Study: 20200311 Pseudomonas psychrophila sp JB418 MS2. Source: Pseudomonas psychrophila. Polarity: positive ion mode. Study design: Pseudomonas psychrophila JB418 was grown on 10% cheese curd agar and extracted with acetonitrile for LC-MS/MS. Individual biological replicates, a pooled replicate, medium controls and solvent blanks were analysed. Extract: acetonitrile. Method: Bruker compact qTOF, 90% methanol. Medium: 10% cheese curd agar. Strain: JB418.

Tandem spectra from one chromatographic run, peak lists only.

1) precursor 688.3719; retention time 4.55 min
m/e        Intensity
155.085    382
169.133    1000
197.130    363
338.138    493
409.213    651
437.203    961
438.202    308
438.231    248
568.334    267
568.844    226

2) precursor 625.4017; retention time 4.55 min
m/e        Intensity
183.108    115
198.132    113
211.109    93
219.119    108
253.167    133
271.177    218
338.210    77
512.320    432
513.314    201
625.405    1000

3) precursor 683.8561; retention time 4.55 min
m/e        Intensity
155.083    332
169.133    461
199.103    382
217.131    471
219.155    803
247.143    1000
409.205    406
437.196    510
550.276    301
560.784    411

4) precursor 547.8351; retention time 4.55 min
m/e        Intensity
211.147    222
231.162    186
376.213    1000
376.721    373
377.207    178
418.750    171
432.753    305
433.264    292
489.297    190
489.804    159

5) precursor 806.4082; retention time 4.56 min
m/e        Intensity
169.105    346
199.126    216
227.101    719
245.131    242
265.174    275
298.185    220
326.175    572
327.172    202
473.278    191
491.249    1000

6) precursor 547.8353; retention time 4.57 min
m/e        Intensity
217.134    101
231.172    465
369.222    103
376.214    1000
376.719    329
377.208    144
418.762    128
432.753    221
433.276    108
441.311    89

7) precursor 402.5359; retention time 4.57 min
m/e        Intensity
178.135    764
206.129    274
211.145    556
229.160    324
251.147    1000
316.155    317
316.829    570
354.188    293
364.247    234
383.657    310

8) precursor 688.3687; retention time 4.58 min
m/e        Intensity
155.082    205
169.134    1000
195.078    168
197.129    285
338.134    371
409.210    456
437.201    791
438.203    215
568.337    183
568.835    161

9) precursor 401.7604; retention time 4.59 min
m/e        Intensity
178.134    343
179.143    139
207.004    133
211.159    234
223.163    250
229.163    194
251.151    1000
363.193    133
364.244    167
369.155    185

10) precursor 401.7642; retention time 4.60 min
m/e        Intensity
183.148    139
206.136    108
211.144    176
223.160    194
229.156    304
251.152    1000
252.152    94
319.218    110
364.232    250
376.198    96

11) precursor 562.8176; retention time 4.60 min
m/e        Intensity
155.085    272
169.133    224
171.149    408
187.107    277
188.119    227
227.105    413
245.113    1000
284.886    286
344.176    277
345.170    203

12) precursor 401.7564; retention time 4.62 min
m/e        Intensity
178.137    149
183.151    187
211.144    224
223.157    313
229.156    330
251.151    1000
252.154    239
348.209    92
364.237    215
376.196    149

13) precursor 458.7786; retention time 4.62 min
m/e        Intensity
229.153    1000
230.160    193
233.133    274
234.965    169
251.151    285
306.101    150
322.692    150
345.165    156
363.872    240
365.198    639

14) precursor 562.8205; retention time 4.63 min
m/e        Intensity
148.064    174
171.153    272
187.114    122
195.108    127
199.110    162
199.142    329
217.135    230
227.105    132
245.114    1000
344.175    202

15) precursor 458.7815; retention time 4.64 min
m/e        Intensity
175.113    132
229.154    1000
230.152    205
233.137    146
233.162    149
260.150    127
321.206    201
365.192    641
372.922    132
402.192    141

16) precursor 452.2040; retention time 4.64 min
m/e        Intensity
166.090    221
173.130    1000
174.132    174
185.173    174
199.109    135
230.114    217
235.147    144
326.168    142
447.176    191
449.198    170

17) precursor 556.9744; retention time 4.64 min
m/e        Intensity
166.087    308
181.096    306
185.169    571
210.055    246
213.156    301
229.157    1000
262.162    253
292.128    308
322.189    441
555.309    233

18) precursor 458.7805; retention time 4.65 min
m/e        Intensity
200.140    91
223.163    83
229.156    1000
230.158    299
233.140    161
251.150    144
302.164    77
360.850    81
365.190    277
450.284    100

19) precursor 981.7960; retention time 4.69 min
m/e        Intensity
159.095    241
185.102    151
188.072    349
205.099    200
211.155    201
212.103    163
256.131    211
415.233    1000
416.233    222
828.609    150

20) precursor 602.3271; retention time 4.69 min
m/e        Intensity
183.129    240
245.189    736
246.187    219
272.136    391
371.187    807
371.688    342
406.705    1000
407.207    552
408.206    211
480.230    234

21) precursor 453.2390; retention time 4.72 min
m/e        Intensity
166.086    1000
171.111    233
217.133    368
227.102    408
228.106    143
245.122    466
246.140    174
265.164    193
326.174    437
397.202    152

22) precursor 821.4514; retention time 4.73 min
m/e        Intensity
171.113    251
183.150    403
200.141    287
226.123    329
244.129    1000
355.156    348
736.401    581
736.461    265
736.889    943
737.389    353

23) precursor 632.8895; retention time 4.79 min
m/e        Intensity
211.144    162
231.171    627
412.740    163
461.267    1000
461.767    552
462.270    174
503.812    296
504.325    163
517.811    500
518.309    271

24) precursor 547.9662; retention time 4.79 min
m/e        Intensity
171.115    589
198.121    363
226.117    683
244.108    393
258.129    390
284.158    453
355.157    670
405.685    375
435.270    645
454.218    1000

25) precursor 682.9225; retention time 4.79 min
m/e        Intensity
155.085    775
183.148    869
184.153    472
185.171    571
231.171    1000
406.700    742
406.721    720
441.304    881
510.801    578
568.348    654

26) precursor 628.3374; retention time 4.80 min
m/e        Intensity
150.061    302
217.136    384
227.101    300
231.171    223
249.126    312
412.743    285
461.266    1000
461.310    221
503.804    229
517.814    498

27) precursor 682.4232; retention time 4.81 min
m/e        Intensity
155.085    755
183.150    1000
185.164    739
231.174    656
295.159    686
406.706    767
441.306    608
441.338    503
480.237    525
510.804    722

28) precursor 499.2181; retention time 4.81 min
m/e        Intensity
237.026    129
253.172    170
389.790    124
399.187    185
399.845    227
405.188    1000
405.234    195
405.863    224
406.245    151
435.267    199

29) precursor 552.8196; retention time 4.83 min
m/e        Intensity
193.095    1000
215.139    199
221.090    604
243.136    193
261.163    174
288.208    315
334.176    345
442.776    172
514.377    177
514.417    204

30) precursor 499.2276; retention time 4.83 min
m/e        Intensity
310.830    233
322.187    272
398.849    381
399.186    478
400.188    243
404.860    248
405.194    1000
405.255    255
405.853    542
435.264    240

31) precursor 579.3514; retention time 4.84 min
m/e        Intensity
147.080    1000
217.139    234
260.161    615
365.184    280
366.184    349
393.238    201
470.297    218
478.290    321
515.184    187
522.410    191

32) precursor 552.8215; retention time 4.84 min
m/e        Intensity
193.099    1000
194.099    119
215.135    144
221.093    578
243.136    242
288.205    315
334.181    192
401.290    185
442.779    150
514.365    217

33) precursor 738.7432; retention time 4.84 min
m/e        Intensity
155.084    162
183.151    140
185.167    121
213.162    103
217.133    128
226.123    111
229.156    432
230.156    83
326.206    1000
327.208    186

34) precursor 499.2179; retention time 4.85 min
m/e        Intensity
209.173    120
314.686    128
399.188    335
399.849    150
400.184    122
404.856    166
405.188    1000
405.855    209
406.200    167
435.276    146

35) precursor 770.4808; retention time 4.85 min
m/e        Intensity
171.148    160
201.121    124
229.154    299
245.127    158
326.209    311
327.218    118
376.220    213
473.278    1000
474.274    492
475.275    115

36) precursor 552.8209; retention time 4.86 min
m/e        Intensity
193.098    1000
194.100    178
215.146    160
221.089    639
243.134    175
288.202    193
334.166    146
334.188    117
401.289    142
514.379    134

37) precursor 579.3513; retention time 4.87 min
m/e        Intensity
147.077    1000
233.141    412
260.161    568
295.141    185
365.195    545
366.188    250
393.228    328
393.736    249
470.299    232
478.280    628

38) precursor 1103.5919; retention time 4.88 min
m/e        Intensity
155.084    510
169.135    1000
183.152    451
197.129    507
214.084    543
259.106    495
289.114    444
326.202    639
342.148    264
995.049    276

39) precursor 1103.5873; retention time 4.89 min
m/e        Intensity
155.083    919
169.135    1000
183.150    398
197.127    517
211.144    313
214.087    355
259.108    753
280.116    455
289.119    543
326.209    428

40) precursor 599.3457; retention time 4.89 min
m/e        Intensity
169.133    337
197.127    345
217.131    164
230.111    159
279.177    145
331.161    164
376.228    136
473.275    1000
474.305    226
496.326    115

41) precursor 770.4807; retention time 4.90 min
m/e        Intensity
169.133    216
173.128    226
201.129    186
217.134    312
229.158    186
245.128    201
326.209    432
473.275    1000
474.274    184
770.485    231

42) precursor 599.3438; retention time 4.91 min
m/e        Intensity
169.139    271
195.077    125
197.130    140
230.111    278
296.199    225
331.159    163
376.221    163
430.234    142
473.283    1000
474.275    489

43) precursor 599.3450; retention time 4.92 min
m/e        Intensity
169.135    389
197.128    277
217.130    162
230.118    432
279.173    219
296.189    146
331.166    157
363.206    155
473.275    1000
474.276    351

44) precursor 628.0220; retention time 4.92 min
m/e        Intensity
147.047    187
155.079    228
169.133    489
181.099    525
226.156    178
231.171    1000
292.132    361
292.167    175
421.174    307
626.332    302

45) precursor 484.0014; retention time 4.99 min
m/e        Intensity
147.047    384
155.084    380
169.134    729
181.099    1000
197.127    432
227.102    382
292.128    723
338.138    328
369.161    374
421.176    369

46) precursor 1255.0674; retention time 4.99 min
m/e        Intensity
155.082    451
169.135    1000
181.099    770
183.149    409
197.128    383
292.129    641
421.175    404
941.033    615
941.543    643
942.045    320

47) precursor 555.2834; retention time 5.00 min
m/e        Intensity
217.137    211
219.149    476
220.151    159
223.107    1000
227.100    354
230.132    162
245.131    146
247.150    281
326.167    199
548.270    166

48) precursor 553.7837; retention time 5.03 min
m/e        Intensity
199.107    263
217.133    476
219.149    606
223.108    1000
224.116    158
227.101    380
247.144    657
326.172    243
327.171    213
548.276    199

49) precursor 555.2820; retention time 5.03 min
m/e        Intensity
199.108    177
217.135    138
219.152    316
223.109    1000
227.107    311
245.133    166
247.138    304
326.169    217
330.173    133
471.228    211

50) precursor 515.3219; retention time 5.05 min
m/e        Intensity
183.158    806
249.171    363
258.103    427
288.161    353
342.237    1000
365.187    414
366.188    317
379.231    312
393.231    798
478.274    522

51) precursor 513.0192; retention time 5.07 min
m/e        Intensity
169.133    450
183.149    429
249.158    1000
258.121    569
271.056    355
277.158    326
351.698    318
355.166    372
393.232    530
405.212    361

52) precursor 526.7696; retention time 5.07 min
m/e        Intensity
166.086    1000
199.105    144
219.157    437
227.093    293
227.117    252
228.112    145
247.143    229
265.155    185
326.167    211
471.222    182

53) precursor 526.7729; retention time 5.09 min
m/e        Intensity
166.086    1000
169.098    310
217.132    439
219.147    518
220.151    347
227.105    524
245.134    279
247.148    365
326.168    308
471.222    550

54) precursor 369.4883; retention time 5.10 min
m/e        Intensity
166.090    1000
176.018    243
219.149    347
247.139    221
269.063    221
343.151    455
343.658    276
357.142    892
358.656    232
366.146    327

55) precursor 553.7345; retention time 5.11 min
m/e        Intensity
166.087    617
276.072    183
277.065    192
407.168    183
407.662    1000
408.168    535
408.656    345
421.658    855
422.168    261
457.207    200

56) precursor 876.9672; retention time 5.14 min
m/e        Intensity
181.099    368
183.110    451
183.148    404
226.120    1000
258.109    336
305.162    303
355.166    433
435.278    381
508.271    312
736.883    307

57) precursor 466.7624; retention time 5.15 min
m/e        Intensity
183.149    591
233.163    333
245.191    553
339.204    802
342.176    304
410.240    1000
410.291    316
411.684    308
424.464    316
442.249    371

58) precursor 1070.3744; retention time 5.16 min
m/e        Intensity
169.136    1000
181.099    380
183.150    608
197.127    934
211.147    519
226.121    627
231.168    660
310.208    396
393.224    433
441.307    617

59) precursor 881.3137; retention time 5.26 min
m/e        Intensity
155.080    535
169.136    623
173.130    868
183.152    585
201.124    523
211.145    419
216.133    316
226.116    954
231.170    1000
233.125    367

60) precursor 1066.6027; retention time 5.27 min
m/e        Intensity
169.136    442
183.149    270
185.165    249
197.129    326
211.144    192
217.134    202
226.118    311
231.170    216
245.114    1000
583.320    189

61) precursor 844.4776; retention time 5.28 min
m/e        Intensity
155.083    607
181.099    466
183.150    458
187.146    377
197.126    509
226.119    363
231.168    1000
441.314    569
483.280    371
588.341    366

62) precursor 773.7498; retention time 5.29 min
m/e        Intensity
152.088    217
155.081    419
169.135    349
183.149    278
197.131    262
217.136    236
226.116    235
226.158    228
231.171    1000
244.095    212

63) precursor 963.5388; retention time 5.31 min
m/e        Intensity
155.082    527
169.135    1000
183.151    727
197.127    882
211.145    477
226.115    365
231.171    873
245.121    591
310.221    380
441.307    366

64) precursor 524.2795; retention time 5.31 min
m/e        Intensity
153.068    185
155.083    323
171.079    726
183.150    571
219.080    1000
233.166    195
245.180    332
265.155    312
339.198    450
410.243    382

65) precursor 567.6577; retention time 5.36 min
m/e        Intensity
155.085    369
169.135    1000
231.171    788
241.083    518
338.135    361
409.207    391
461.264    331
510.799    402
511.292    320
545.265    333

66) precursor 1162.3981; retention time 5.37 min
m/e        Intensity
169.136    1000
181.096    605
183.152    921
197.129    791
211.144    667
226.120    430
226.155    439
245.124    450
310.212    444
441.309    467

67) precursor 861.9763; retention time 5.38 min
m/e        Intensity
155.084    302
169.134    1000
183.146    686
197.131    304
198.122    289
231.170    787
441.300    443
473.271    787
474.275    309
861.978    723

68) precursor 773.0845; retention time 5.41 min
m/e        Intensity
183.152    277
195.115    294
197.084    259
199.104    348
200.139    1000
211.146    279
235.134    257
326.163    294
583.339    333
638.369    267

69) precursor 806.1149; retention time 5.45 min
m/e        Intensity
155.086    469
169.135    1000
212.143    357
231.172    849
264.125    650
311.173    462
323.168    381
341.186    350
473.257    616
473.289    523

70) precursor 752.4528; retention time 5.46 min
m/e        Intensity
155.087    308
169.135    471
181.095    219
183.151    319
197.128    252
219.135    219
231.171    1000
233.169    607
261.158    482
441.296    252

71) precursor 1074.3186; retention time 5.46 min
m/e        Intensity
169.135    1000
183.153    844
197.130    885
199.107    623
201.126    433
211.144    605
217.131    639
226.120    401
245.128    459
476.217    420

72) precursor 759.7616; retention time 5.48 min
m/e        Intensity
169.132    229
185.166    200
211.144    193
227.105    210
231.170    854
233.163    512
261.159    1000
262.160    234
374.261    248
441.318    283

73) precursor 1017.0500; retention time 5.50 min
m/e        Intensity
169.135    564
173.129    1000
183.149    679
197.132    676
201.124    905
217.135    743
227.103    645
245.130    804
475.223    891
583.332    544

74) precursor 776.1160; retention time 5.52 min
m/e        Intensity
155.086    253
169.142    252
183.153    279
191.120    1000
197.129    340
219.114    944
231.166    811
294.125    263
332.193    444
445.279    234

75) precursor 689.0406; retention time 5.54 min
m/e        Intensity
169.135    330
187.108    1000
189.090    252
198.126    232
215.104    436
271.193    280
356.168    191
573.981    295
617.333    569
618.693    199

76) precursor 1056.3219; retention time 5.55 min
m/e        Intensity
169.134    1000
173.127    425
183.151    497
197.129    505
198.126    493
211.142    614
217.136    403
226.120    669
231.169    398
245.111    970

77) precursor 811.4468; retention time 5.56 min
m/e        Intensity
169.132    591
183.149    312
197.129    173
212.131    263
230.140    222
231.173    1000
241.194    205
277.194    199
325.208    174
441.309    209

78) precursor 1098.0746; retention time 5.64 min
m/e        Intensity
169.136    835
183.149    1000
197.128    698
199.108    780
211.145    770
217.131    720
226.117    916
227.108    517
231.172    752
235.118    521

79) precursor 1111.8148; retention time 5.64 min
m/e        Intensity
155.086    625
169.133    938
173.130    532
183.148    1000
197.127    629
211.146    589
217.132    747
226.118    862
245.129    592
360.188    530

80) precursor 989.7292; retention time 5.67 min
m/e        Intensity
155.083    488
169.135    1000
183.153    712
187.145    973
197.127    748
198.123    505
211.145    462
217.133    588
226.118    987
231.170    762

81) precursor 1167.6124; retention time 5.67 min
m/e        Intensity
159.092    509
169.133    855
183.151    1000
197.128    637
211.148    512
217.134    668
226.120    632
235.118    426
245.129    463
295.144    417

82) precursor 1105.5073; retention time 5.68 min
m/e        Intensity
169.135    921
171.081    427
173.131    394
183.151    1000
187.148    433
192.103    366
197.130    473
211.145    389
217.135    520
226.119    552

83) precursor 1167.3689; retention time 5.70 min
m/e        Intensity
159.093    347
169.134    454
173.129    325
181.097    414
183.150    1000
187.147    382
197.131    459
211.142    350
245.126    333
392.192    343

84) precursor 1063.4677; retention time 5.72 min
m/e        Intensity
155.082    439
169.133    1000
183.152    770
195.111    453
197.129    609
211.146    881
215.138    450
216.100    553
226.121    869
231.168    489

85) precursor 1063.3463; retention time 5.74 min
m/e        Intensity
169.134    815
181.099    480
183.150    1000
187.144    500
195.112    471
197.129    486
198.123    484
211.144    743
217.133    695
226.123    485

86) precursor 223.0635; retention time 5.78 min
m/e        Intensity
145.995    139
152.031    154
171.010    139
180.075    132
191.000    479
198.985    164
207.031    262
208.031    120
209.018    1000
210.018    225

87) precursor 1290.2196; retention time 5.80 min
m/e        Intensity
155.081    688
162.092    974
169.136    1000
181.099    473
183.148    518
197.129    636
212.129    788
275.175    894
359.201    487
441.306    654

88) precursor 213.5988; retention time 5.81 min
m/e        Intensity
146.988    110
149.944    1000
149.974    108
150.944    154
151.939    433
163.956    392
176.077    117
189.963    106
193.031    117
201.097    102

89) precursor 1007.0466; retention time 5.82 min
m/e        Intensity
155.084    709
173.128    1000
183.151    939
197.130    695
199.106    665
201.125    853
217.135    634
226.120    613
326.172    683
475.220    880

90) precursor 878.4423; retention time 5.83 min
m/e        Intensity
162.092    479
169.136    466
183.149    464
211.141    367
231.167    1000
256.066    294
278.147    281
340.161    260
441.301    297
784.061    279

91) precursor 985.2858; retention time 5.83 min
m/e        Intensity
155.083    837
169.136    693
183.147    639
185.164    530
197.125    1000
199.110    582
217.131    774
226.118    527
227.103    639
475.227    481

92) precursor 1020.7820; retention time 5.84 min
m/e        Intensity
169.137    464
173.129    1000
183.149    397
201.128    824
226.118    474
245.127    549
300.196    751
337.228    419
463.246    449
475.213    624

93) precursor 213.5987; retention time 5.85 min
m/e        Intensity
146.975    153
149.940    1000
150.021    118
151.940    210
156.994    124
161.964    143
163.956    365
165.956    138
189.060    94
196.005    94

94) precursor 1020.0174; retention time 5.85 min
m/e        Intensity
173.129    1000
183.151    289
197.123    392
201.124    492
217.131    342
226.118    583
227.102    285
300.190    721
326.168    598
340.164    422

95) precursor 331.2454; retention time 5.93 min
m/e        Intensity
149.095    235
172.862    237
175.113    221
190.869    437
200.873    320
208.882    318
211.134    272
236.877    243
270.240    1000
271.241    253

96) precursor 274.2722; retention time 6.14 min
m/e        Intensity
184.929    111
190.951    76
197.148    72
197.922    81
212.247    101
230.251    115
231.253    96
256.258    398
257.098    74
274.271    1000

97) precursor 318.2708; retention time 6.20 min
m/e        Intensity
183.121    68
203.143    191
208.840    57
209.840    49
218.846    47
219.175    1000
220.181    178
226.845    58
244.856    53
254.849    69

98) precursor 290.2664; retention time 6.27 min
m/e        Intensity
147.983    92
151.987    120
154.963    55
171.865    70
210.222    109
213.962    53
242.247    1000
243.250    171
244.240    62
272.899    61

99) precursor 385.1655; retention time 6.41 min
m/e        Intensity
153.005    391
239.044    353
253.053    592
257.045    717
259.064    427
271.058    935
275.060    690
349.139    1000
367.151    272
385.171    451

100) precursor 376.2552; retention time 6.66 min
m/e        Intensity
209.128    452
233.093    167
275.170    268
292.202    616
292.235    186
293.203    276
302.188    799
303.188    251
305.288    135
376.261    1000

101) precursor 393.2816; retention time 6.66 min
m/e        Intensity
209.126    56
229.872    54
292.200    69
293.189    56
293.220    56
302.192    185
303.199    54
319.843    57
376.254    1000
377.278    173

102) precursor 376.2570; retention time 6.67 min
m/e        Intensity
208.146    357
209.128    816
218.132    212
234.899    232
275.169    199
292.210    709
293.195    462
302.184    600
333.154    209
376.256    1000

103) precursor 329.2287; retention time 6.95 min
m/e        Intensity
190.874    1000
200.870    212
201.866    210
206.888    223
208.884    243
218.875    197
222.889    215
226.880    320
246.866    240
329.226    529

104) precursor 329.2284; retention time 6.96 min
m/e        Intensity
172.863    434
190.872    1000
202.873    175
204.887    270
207.884    217
208.882    693
216.891    224
222.895    263
240.905    298
329.229    392

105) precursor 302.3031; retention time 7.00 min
m/e        Intensity
144.964    237
146.975    176
186.981    197
207.972    227
252.837    183
258.273    393
259.133    207
284.292    1000
285.297    295
300.259    180

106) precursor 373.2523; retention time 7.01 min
m/e        Intensity
190.869    128
193.105    72
208.879    85
218.868    271
220.873    101
236.883    141
251.914    88
254.892    132
268.257    118
373.250    1000

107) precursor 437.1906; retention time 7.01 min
m/e        Intensity
193.893    88
200.931    116
216.919    116
225.023    105
229.135    87
234.966    95
266.776    88
272.862    85
293.051    85
437.188    1000

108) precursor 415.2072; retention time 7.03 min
m/e        Intensity
144.958    792
159.027    732
172.960    1000
198.919    829
202.031    708
208.948    671
264.992    683
271.073    695
291.988    659
359.758    671

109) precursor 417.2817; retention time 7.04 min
m/e        Intensity
162.999    64
174.081    53
195.983    52
226.050    75
229.029    52
270.241    263
270.827    66
315.804    62
392.162    55
417.277    1000

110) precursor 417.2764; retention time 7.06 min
m/e        Intensity
178.023    84
195.982    249
196.014    106
223.870    88
234.901    64
254.807    68
270.244    400
270.282    78
342.220    70
417.282    1000

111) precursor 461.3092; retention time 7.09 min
m/e        Intensity
169.096    74
176.116    82
239.972    82
281.050    78
302.850    73
306.947    74
313.078    87
325.878    81
328.832    80
461.305    1000

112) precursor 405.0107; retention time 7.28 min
m/e        Intensity
145.991    118
149.061    1000
149.103    82
150.066    145
151.153    83
170.991    82
181.042    93
220.989    92
268.935    85
317.751    82

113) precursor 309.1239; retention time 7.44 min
m/e        Intensity
150.997    223
151.021    220
153.036    248
155.016    257
165.012    145
179.052    1000
227.073    167
243.066    167
245.082    158
263.091    137

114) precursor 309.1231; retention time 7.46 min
m/e        Intensity
151.002    200
151.023    176
153.003    142
153.035    353
155.022    302
159.028    144
179.054    1000
180.064    157
187.006    155
245.083    173

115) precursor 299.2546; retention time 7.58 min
m/e        Intensity
149.032    86
149.942    84
155.144    119
251.124    111
256.265    125
257.248    234
275.255    91
279.987    90
282.278    1000
289.281    96

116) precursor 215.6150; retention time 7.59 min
m/e        Intensity
149.943    1000
151.941    387
154.996    146
156.992    135
158.981    127
163.955    415
167.946    119
167.991    130
211.067    127
213.127    122

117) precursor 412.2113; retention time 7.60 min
m/e        Intensity
223.077    210
245.047    307
335.168    321
351.158    372
353.176    660
367.192    200
369.181    420
371.186    1000
372.186    251
385.200    495

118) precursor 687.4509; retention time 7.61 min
m/e        Intensity
155.015    171
212.902    171
333.159    173
351.154    240
371.189    959
372.182    238
388.197    225
389.194    1000
390.209    306
403.212    335
